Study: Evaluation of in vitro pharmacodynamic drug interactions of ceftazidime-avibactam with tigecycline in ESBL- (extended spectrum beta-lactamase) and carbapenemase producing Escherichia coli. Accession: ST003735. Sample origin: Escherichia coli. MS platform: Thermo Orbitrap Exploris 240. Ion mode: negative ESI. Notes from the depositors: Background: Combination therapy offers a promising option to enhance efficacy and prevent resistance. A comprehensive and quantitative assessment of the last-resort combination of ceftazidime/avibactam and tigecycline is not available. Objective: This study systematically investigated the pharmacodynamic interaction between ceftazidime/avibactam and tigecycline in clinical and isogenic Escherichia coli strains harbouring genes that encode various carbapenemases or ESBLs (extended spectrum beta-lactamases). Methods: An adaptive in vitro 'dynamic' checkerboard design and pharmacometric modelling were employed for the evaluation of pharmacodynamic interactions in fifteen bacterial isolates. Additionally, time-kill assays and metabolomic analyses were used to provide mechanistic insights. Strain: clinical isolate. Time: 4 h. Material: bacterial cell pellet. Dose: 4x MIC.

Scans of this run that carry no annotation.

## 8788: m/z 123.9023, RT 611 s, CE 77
47.5627:8 47.8412:7 53.8046:9 85.8605:8 115.7548:7 123.9021:100

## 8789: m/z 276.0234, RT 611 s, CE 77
51.9535:30 168.9937:61 171.0094:100 185.0242:35 197.0008:45

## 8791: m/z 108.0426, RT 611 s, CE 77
77.0287:100 108.0427:55

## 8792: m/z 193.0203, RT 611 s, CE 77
45.9935:4 61.9885:100 77.0285:3 108.0427:12

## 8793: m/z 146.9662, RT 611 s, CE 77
45.9935:5 61.9885:100

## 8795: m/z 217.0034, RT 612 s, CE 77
49.8343:4 50.0856:4 59.0140:100 105.6046:3 174.9929:31 194.5712:4 217.0030:8

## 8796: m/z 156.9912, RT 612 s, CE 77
51.0217:5 59.0140:100

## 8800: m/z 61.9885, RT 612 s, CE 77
45.9936:7 61.9885:100

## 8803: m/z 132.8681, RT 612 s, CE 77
66.5840:4 70.2516:4 88.9606:4 132.8681:100

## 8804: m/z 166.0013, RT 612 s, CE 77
48.0799:14 57.2831:17 77.0287:22 93.2013:14 108.0427:100

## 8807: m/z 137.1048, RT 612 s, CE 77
52.7601:14 71.3882:12 76.9703:16 82.6276:12 137.1047:100

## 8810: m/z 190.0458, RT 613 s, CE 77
77.0287:30 86.8782:3 108.0426:100 175.1512:3

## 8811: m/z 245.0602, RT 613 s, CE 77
61.9885:57 142.0716:6 143.0562:13 160.0826:100 211.1016:6

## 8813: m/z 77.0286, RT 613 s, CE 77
72.9309:6 77.0287:100

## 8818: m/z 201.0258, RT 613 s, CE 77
59.0139:100 89.1096:3 157.0353:5 201.0264:7

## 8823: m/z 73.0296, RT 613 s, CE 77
49.8170:6 73.0297:100

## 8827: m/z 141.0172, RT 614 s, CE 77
59.0140:100

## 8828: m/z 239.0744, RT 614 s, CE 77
61.9886:7 77.0289:20 108.0426:100 154.0625:16

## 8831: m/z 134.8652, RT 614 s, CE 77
47.4443:4 56.9751:4 64.2728:4 68.6751:3 69.6874:5 96.3651:4 134.8655:100

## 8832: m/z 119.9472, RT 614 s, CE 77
47.1341:7 61.9885:100 63.4476:8 64.4311:8 68.8647:7 79.3948:7

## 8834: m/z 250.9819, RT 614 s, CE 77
61.8900:76 66.5733:84 99.1508:100 99.9543:76 110.7407:84 171.5970:77

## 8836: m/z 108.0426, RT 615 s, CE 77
77.0287:100 108.0427:52

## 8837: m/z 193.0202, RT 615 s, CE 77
45.9936:3 61.9885:100 77.0288:3 108.0429:15

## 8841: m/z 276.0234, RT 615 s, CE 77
108.0736:30 168.9935:100 171.0089:96 229.0128:48 274.3311:39

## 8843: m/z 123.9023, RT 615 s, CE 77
47.4269:7 48.5972:8 52.5141:6 123.9023:100

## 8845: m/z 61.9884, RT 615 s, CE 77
45.9936:6 61.9885:100

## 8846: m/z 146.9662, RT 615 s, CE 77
45.9935:4 61.9885:100

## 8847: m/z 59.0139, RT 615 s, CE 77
42.2103:23 43.7440:22 59.0139:100

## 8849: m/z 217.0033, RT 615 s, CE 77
59.0139:100 174.9928:28 200.8485:3 217.0032:8

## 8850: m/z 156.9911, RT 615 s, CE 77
50.0328:6 53.9816:6 59.0140:100

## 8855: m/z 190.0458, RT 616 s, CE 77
70.9863:6 77.0283:37 82.1175:7 108.0426:100 120.1481:6 135.1516:6

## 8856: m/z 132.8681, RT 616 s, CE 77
45.1905:3 62.0581:4 64.1479:3 85.2029:3 94.5773:3 97.5516:3 121.0428:3 132.8681:100

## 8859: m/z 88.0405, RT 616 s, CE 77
50.4862:17 86.2833:16 88.0405:100

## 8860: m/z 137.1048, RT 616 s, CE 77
42.7116:9 50.1761:9 57.2354:8 69.3952:8 94.9809:11 137.1047:100

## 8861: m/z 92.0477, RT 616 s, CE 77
43.0420:13 58.9955:13 65.0146:24 83.9019:12 92.0477:100

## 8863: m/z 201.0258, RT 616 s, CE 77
46.4649:2 47.7431:2 59.0139:100 86.7102:2 103.6016:2 141.3291:3 157.0358:6 201.0264:10

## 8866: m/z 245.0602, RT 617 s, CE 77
61.9885:53 98.0631:7 143.0562:12 160.0827:100

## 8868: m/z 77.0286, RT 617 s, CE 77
44.7313:9 77.0287:100

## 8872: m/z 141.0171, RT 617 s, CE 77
59.0140:100

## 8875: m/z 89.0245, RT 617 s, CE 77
43.0190:51 89.0247:100

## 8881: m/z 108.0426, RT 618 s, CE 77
77.0287:100 108.0426:55

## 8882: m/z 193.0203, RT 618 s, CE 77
61.9885:100 77.0287:4 87.0850:3 108.0432:13

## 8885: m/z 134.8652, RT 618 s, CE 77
40.3237:4 40.8187:5 51.2249:4 68.7531:4 73.8854:4 75.1952:4 76.6304:5 134.8658:100

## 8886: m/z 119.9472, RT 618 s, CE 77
49.4198:6 61.7203:7 61.9885:100 62.1828:6 113.0083:6

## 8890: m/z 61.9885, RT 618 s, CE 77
45.9936:6 61.9885:100

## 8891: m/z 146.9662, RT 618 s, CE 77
45.9936:4 61.9885:100

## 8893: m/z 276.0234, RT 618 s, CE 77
168.9939:100 171.0098:71 185.0261:27 229.0139:25

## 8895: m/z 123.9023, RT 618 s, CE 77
48.0505:9 49.8955:7 94.0301:8 123.9023:100

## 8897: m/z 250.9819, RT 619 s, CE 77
110.0727:100 113.0723:93 156.8232:84 248.8915:87

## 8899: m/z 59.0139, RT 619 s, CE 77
54.1734:25 59.0139:100

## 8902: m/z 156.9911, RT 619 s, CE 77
58.8049:5 59.0139:100 64.8000:6

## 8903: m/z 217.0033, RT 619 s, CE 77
59.0139:100 148.1348:3 174.9930:25 217.0037:8

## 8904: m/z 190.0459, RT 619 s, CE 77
52.4305:9 54.7300:8 58.2719:9 68.5978:11 69.2767:10 73.4865:11 77.0287:18 108.0426:100 161.0797:9

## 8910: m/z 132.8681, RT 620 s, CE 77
47.2822:3 50.2054:3 56.2601:3 132.8681:100

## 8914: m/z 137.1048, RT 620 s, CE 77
66.0910:9 94.9809:13 137.1049:100

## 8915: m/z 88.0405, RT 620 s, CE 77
52.7243:15 66.3717:14 67.0209:17 88.0406:100

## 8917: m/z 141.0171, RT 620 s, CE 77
59.0140:100

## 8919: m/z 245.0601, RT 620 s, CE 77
61.9885:55 66.8843:7 98.0627:10 149.9894:6 155.1072:7 160.0830:100

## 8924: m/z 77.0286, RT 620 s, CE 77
46.1538:12 46.9440:11 56.5611:10 60.0392:12 69.6556:12 77.0286:100

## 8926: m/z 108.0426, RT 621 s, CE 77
48.2523:3 48.6548:3 56.7325:4 77.0287:100 81.8025:3 108.0426:52

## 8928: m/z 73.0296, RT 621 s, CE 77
49.5167:5 73.0296:100

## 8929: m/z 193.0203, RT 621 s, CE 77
46.1402:5 52.6368:6 61.9885:100 74.3910:6 84.3345:6 108.0425:12

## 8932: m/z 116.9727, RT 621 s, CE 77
44.3759:23 45.3647:28 59.2331:23 73.0299:35 84.5450:25 99.9261:100
